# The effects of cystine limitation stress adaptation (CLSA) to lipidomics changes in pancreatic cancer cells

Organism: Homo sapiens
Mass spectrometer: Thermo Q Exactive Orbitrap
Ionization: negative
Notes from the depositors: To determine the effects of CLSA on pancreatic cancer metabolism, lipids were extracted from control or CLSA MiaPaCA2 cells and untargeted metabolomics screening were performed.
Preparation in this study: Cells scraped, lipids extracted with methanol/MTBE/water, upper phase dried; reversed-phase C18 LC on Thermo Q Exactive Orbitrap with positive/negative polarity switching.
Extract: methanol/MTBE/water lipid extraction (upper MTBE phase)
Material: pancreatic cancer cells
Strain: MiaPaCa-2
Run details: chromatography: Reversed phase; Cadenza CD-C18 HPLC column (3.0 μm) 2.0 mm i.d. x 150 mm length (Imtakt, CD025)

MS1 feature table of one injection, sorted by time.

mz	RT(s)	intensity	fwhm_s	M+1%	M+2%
754.4042	936	1.0e5	43	-	-
431.1552	936	1.0e5	62	-	-
259.9359	936	1.0e5	32	-	-
396.1516	936	9.8e4	12	-	-
605.2821	936	9.1e4	37	-	-
452.9233	936	9.0e4	26	-	-
451.2190	936	8.8e4	37	-	-
334.1146	936	8.5e4	23	-	-
165.0565	936	8.4e4	34	-	-
844.9534	936	8.2e4	71	-	-
231.0513	936	8.1e4	34	-	-
496.2038	936	7.9e4	17	-	-
727.3913	936	6.9e4	31	-	-
766.4034	939	2.2e5	48	37	-
784.4956	939	1.7e5	18	-	-
763.5177	939	1.7e5	10	-	-
226.9665	939	1.1e5	17	-	-
419.1561	939	1.1e5	17	-	-
271.2278	939	1.1e5	75	-	-
419.0327	939	9.7e4	36	-	-
213.0159	939	8.4e4	31	-	-
271.0011	939	7.0e4	48	-	-
466.1936	939	6.6e4	17	-	-
501.2343	939	6.4e4	39	-	-
215.1656	939	6.0e4	94	-	-
159.0307	939	5.9e4	34	-	-
307.0024	939	5.8e4	47	-	-
527.3125	942	1.2e5	23	-	-
759.4618	942	8.2e4	34	-	-
383.0150	942	6.1e4	94	-	-
358.9951	942	5.8e4	26	-	-
371.0151	942	5.1e4	29	-	-
249.9783	946	5.0e5	15	-	-
756.5237	946	3.4e5	18	46	-
231.1241	946	1.1e5	31	-	-
423.0079	946	9.8e4	18	-	-
527.4678	946	8.9e4	32	-	-
680.4919	946	8.3e4	12	-	-
464.1777	946	8.1e4	15	-	-
397.0310	946	6.0e4	20	-	-
805.4918	948	5.5e5	17	51	15
274.1014	948	9.1e4	52	-	-
192.9293	948	8.6e4	28	-	-
510.2200	948	7.8e4	25	-	-
301.0118	948	7.1e4	51	-	-
313.2387	948	6.9e4	87	-	-
734.4789	951	5.3e5	11	44	-
834.5121	951	5.2e5	10	-	-
257.0056	951	6.8e4	37	-	-
692.4105	954	4.3e5	26	41	40
489.1977	954	9.9e4	215	-	-
760.5189	954	8.9e4	15	-	-
697.4259	954	8.4e4	26	-	-
376.1699	954	7.9e4	35	-	-
285.1709	954	6.4e4	71	-	-
763.5661	956	1.6e5	20	-	-
890.5221	956	1.4e5	16	-	-
387.0266	956	1.3e5	168	-	-
411.3487	956	1.1e5	13	-	-
269.1030	956	1.1e5	39	-	-
185.1189	956	1.1e5	36	-	-
455.0140	956	1.0e5	45	-	-
770.5034	956	9.0e4	22	-	-
487.2185	956	8.3e4	45	-	-
577.2508	956	7.7e4	26	-	-
545.2227	956	7.5e4	47	-	-
754.5084	956	7.5e4	19	-	-
665.4421	959	6.0e5	11	31	-
216.0963	959	1.1e5	50	-	-
194.0828	959	9.4e4	39	-	-
349.1871	959	8.1e4	88	-	-
447.0276	959	7.4e4	56	-	-
211.0617	959	7.4e4	41	-	-
172.0989	959	7.3e4	51	-	-
559.2402	959	7.3e4	32	-	-
341.1609	959	6.8e4	44	-	-
483.4422	962	1.7e5	56	-	-
691.4599	962	1.1e5	19	-	-
472.8823	962	1.0e5	12	-	-
276.0348	962	1.0e5	52	-	-
371.1715	962	9.1e4	34	-	-
351.0087	962	8.7e4	36	-	-
461.1666	962	7.9e4	29	-	-
916.5370	965	3.8e5	16	61	-
744.4852	965	1.2e5	15	-	-
223.0203	965	1.1e5	176	-	-
271.1914	965	1.1e5	38	-	-
437.0235	965	1.0e5	52	-	-
385.1508	965	9.9e4	9	-	-
311.2231	965	9.2e4	25	-	-
375.2029	965	8.8e4	41	-	-
293.1759	965	8.6e4	30	-	-
756.4024	965	8.4e4	12	-	-
545.2601	965	5.0e4	27	-	-
831.5071	967	3.6e5	27	83	-
717.4761	967	2.3e5	7	-	-
746.5008	967	2.0e5	19	-	-
209.0047	967	1.7e5	199	-	-
505.2294	967	1.6e5	22	-	-
253.1447	967	1.3e5	12	-	-
984.5258	967	1.2e5	16	34	-
291.1451	967	1.1e5	42	-	-
307.1400	967	1.1e5	12	-	-
405.0171	967	1.0e5	12	-	-
391.0015	967	8.8e4	70	-	-
174.0860	967	8.4e4	30	-	-
151.0885	967	7.5e4	12	-	-
242.1765	967	7.5e4	27	-	-
445.2448	967	7.0e4	30	-	-
501.0361	967	6.8e4	120	-	-
469.3904	968	1.6e5	19	-	-
227.1294	968	1.3e5	76	-	-
358.9950	968	9.2e4	20	-	-
415.1974	968	9.1e4	30	-	-
346.1593	968	8.0e4	71	-	-
579.3035	968	8.0e4	61	-	-
333.0184	968	7.4e4	27	-	-
732.5215	972	1.5e5	20	-	-
710.4805	972	1.5e5	23	-	-
653.3980	972	1.4e5	23	43	-
357.1558	972	1.2e5	134	-	-
487.0202	972	8.9e4	16	-	-
469.0296	972	8.7e4	28	-	-
202.0809	972	7.5e4	41	-	-
761.5508	975	5.6e5	14	40	-
678.4757	975	4.4e5	13	-	-
768.4019	975	1.4e5	44	31	-
756.5239	975	1.3e5	9	-	-
305.0232	975	1.2e5	104	-	-
305.1608	975	1.1e5	42	-	-
387.1288	975	8.9e4	20	-	-
413.3641	975	8.2e4	22	-	-
402.0069	975	7.9e4	30	-	-
159.0083	975	7.7e4	30	-	-
285.2073	975	7.3e4	28	-	-
443.1925	975	7.1e4	42	-	-
269.1394	975	7.0e4	61	-	-
449.2400	975	6.7e4	39	-	-
306.1277	975	6.5e4	27	-	-
365.1457	975	6.4e4	36	-	-
561.2185	975	6.3e4	18	-	-
226.9665	975	6.3e4	25	-	-
271.1551	975	6.2e4	47	-	-
320.1436	975	6.0e4	39	-	-
491.2501	975	5.9e4	42	-	-
473.1658	975	5.9e4	21	-	-
820.5749	978	5.4e5	16	49	23
250.1450	978	1.0e5	144	-	-
178.9785	978	9.9e4	48	-	-
289.1658	978	8.5e4	47	-	-
420.1963	978	8.2e4	31	-	-
494.9696	978	7.8e4	27	-	-
575.2720	978	6.5e4	38	-	-
186.1142	978	5.9e4	27	-	-
367.3584	981	1.5e5	18	-	-
180.9901	981	1.0e5	21	-	-
443.1542	981	9.5e4	18	-	-
519.0264	981	8.9e4	34	-	-
166.0517	981	7.2e4	25	-	-
259.0010	984	2.6e5	213	-	-
942.5551	984	2.6e5	15	-	-
855.5094	984	2.0e5	15	-	-
453.3952	984	1.2e5	47	-	-
417.2134	984	1.1e5	39	-	-
445.1718	984	1.0e5	34	-	-
503.2501	984	9.5e4	17	-	-
319.0389	984	8.7e4	37	-	-
191.0144	984	8.4e4	36	-	-
440.4197	984	8.3e4	18	-	-
260.1220	984	8.2e4	21	-	-
239.0151	984	6.7e4	28	-	-
1040.6425	987	5.8e5	12	-	-
727.3904	987	6.8e4	23	-	-
907.5394	989	4.2e5	17	-	-
858.5283	989	1.7e5	14	-	-
219.1030	989	8.7e4	9	-	-
241.1814	989	5.1e4	24	-	-
590.4203	993	3.5e5	10	-	-
591.4041	993	3.0e5	13	-	-
241.0108	993	2.6e5	127	-	-
533.3612	993	2.0e5	21	-	-
373.0108	993	1.5e5	56	-	-
461.2394	993	1.5e5	50	-	-
308.9982	993	1.5e5	183	-	-
828.4834	993	1.5e5	11	-	-
476.8764	993	1.5e5	43	-	-
790.4905	996	4.7e5	10	-	-
617.4209	996	3.8e5	10	-	-
869.5247	998	5.3e5	15	56	-
659.5100	998	4.0e5	9	-	-
1066.6607	998	3.7e5	9	-	-
154.9749	998	2.9e5	11	-	-
643.4365	1000	6.0e5	14	42	-
794.5604	1000	5.9e5	9	-	-
816.5054	1000	5.9e5	10	-	-
926.5962	1000	3.8e5	9	-	-
819.5071	1000	2.6e5	10	-	-
451.1826	1000	1.1e5	20	-	-
250.1450	1004	9.8e4	42	-	-
694.5069	1006	4.0e5	8	-	-
